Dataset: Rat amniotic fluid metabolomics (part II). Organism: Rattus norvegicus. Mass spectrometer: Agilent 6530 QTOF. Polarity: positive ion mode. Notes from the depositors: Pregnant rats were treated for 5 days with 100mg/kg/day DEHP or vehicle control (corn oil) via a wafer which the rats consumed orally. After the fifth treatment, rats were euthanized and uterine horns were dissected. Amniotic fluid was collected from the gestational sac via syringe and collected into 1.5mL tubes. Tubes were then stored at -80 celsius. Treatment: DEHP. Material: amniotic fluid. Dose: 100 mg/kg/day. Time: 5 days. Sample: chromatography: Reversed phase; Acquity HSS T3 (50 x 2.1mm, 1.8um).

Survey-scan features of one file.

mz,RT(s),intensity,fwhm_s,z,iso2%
194.117,5,3.9e3,27,-,-
115.958,6,1.8e3,24,-,-
143.997,11,2.3e3,10,-,-
130.006,14,2.3e3,6,-,-
184.986,15,2.0e3,19,-,-
143.995,16,2.7e3,17,-,-
130.004,20,2.3e3,15,-,-
142.033,29,7.2e3,3,-,-
99.980,29,3.3e3,4,-,-
129.019,29,3.1e3,3,-,-
169.047,29,3.0e3,3,-,-
255.942,29,2.8e3,3,-,-
160.994,29,2.6e3,3,-,-
213.963,29,2.3e3,3,-,-
130.016,29,2.2e3,2,-,-
143.032,29,2.0e3,5,-,-
198.940,29,1.9e3,3,-,-
68.983,30,7.0e3,3,-,-
266.018,30,4.3e3,3,-,-
156.015,30,3.4e3,3,-,-
200.973,30,1.8e3,2,-,-
72.081,30,5.0e3,5,-,-
270.947,30,3.3e3,3,-,-
382.929,30,2.1e3,2,-,-
308.218,30,1.7e3,5,-,-
129.101,31,7.4e3,2,-,-
115.086,31,6.3e3,2,-,-
70.065,31,1.9e3,3,-,-
237.069,31,8.1e3,2,-,-
305.057,31,7.5e3,3,-,-
155.077,32,8.4e3,4,-,-
612.884,32,8.2e3,3,-,-
577.008,32,7.3e3,2,-,-
631.113,32,7.1e3,3,-,-
644.995,32,7.0e3,2,-,-
712.981,32,5.8e3,2,-,-
563.126,32,5.1e3,3,-,-
609.119,32,5.0e3,3,-,-
780.971,32,4.9e3,2,-,-
541.132,32,4.6e3,3,-,-
274.943,32,4.1e3,2,-,-
446.889,32,8.3e3,2,-,-
680.872,32,7.4e3,2,-,-
343.025,32,5.7e3,3,-,-
174.936,32,5.6e3,2,-,-
411.011,32,1.9e3,3,-,-
106.950,33,4.6e3,3,-,-
473.144,33,7.3e3,3,1,-
405.154,33,4.1e3,2,-,-
542.135,33,1.9e3,3,-,-
207.048,34,8.4e3,3,-,-
573.243,34,7.7e3,2,-,-
641.231,34,4.8e3,2,-,-
413.135,34,4.5e3,2,-,-
586.731,34,4.1e3,3,-,-
345.147,34,2.7e3,3,-,-
200.040,34,3.1e3,3,-,-
694.618,34,2.8e3,3,-,-
812.533,34,2.3e3,2,-,-
556.642,34,2.1e3,3,-,-
430.696,34,2.1e3,2,-,-
570.665,34,2.0e3,3,-,-
254.823,35,6.7e3,2,-,-
382.766,35,5.4e3,2,-,-
440.725,35,4.9e3,2,-,-
322.810,35,4.0e3,2,-,-
442.722,35,3.5e3,2,-,-
568.666,35,3.4e3,3,-,-
498.683,35,2.8e3,2,-,-
500.679,35,2.5e3,3,-,-
372.737,35,2.4e3,2,-,-
616.598,35,1.9e3,2,-,-
638.652,35,1.8e3,3,-,-
444.718,35,1.7e3,2,-,-
312.782,35,1.7e3,2,-,-
324.808,35,6.0e3,2,-,-
334.835,35,5.5e3,3,-,-
508.712,35,3.9e3,3,-,-
578.696,35,3.8e3,3,-,-
462.779,36,2.4e3,3,-,-
656.716,36,2.3e3,4,-,-
658.708,36,2.2e3,3,-,-
666.735,36,1.7e3,3,-,-
780.438,37,3.0e3,4,-,-
784.432,37,2.8e3,2,-,-
672.700,37,2.4e3,3,-,-
890.550,37,2.3e3,3,-,-
786.634,37,2.2e3,3,-,-
716.670,37,2.1e3,4,-,-
143.029,37,2.1e3,3,-,-
894.538,37,1.9e3,2,-,-
614.739,37,1.9e3,2,-,-
175.035,37,5.9e3,4,-,-
380.901,37,5.2e3,2,-,-
76.058,37,3.3e3,2,-,-
782.439,37,3.2e3,3,-,-
498.818,37,3.1e3,3,-,-
844.589,37,2.9e3,4,-,-
214.813,37,2.3e3,2,-,-
223.069,38,8.4e3,2,-,-
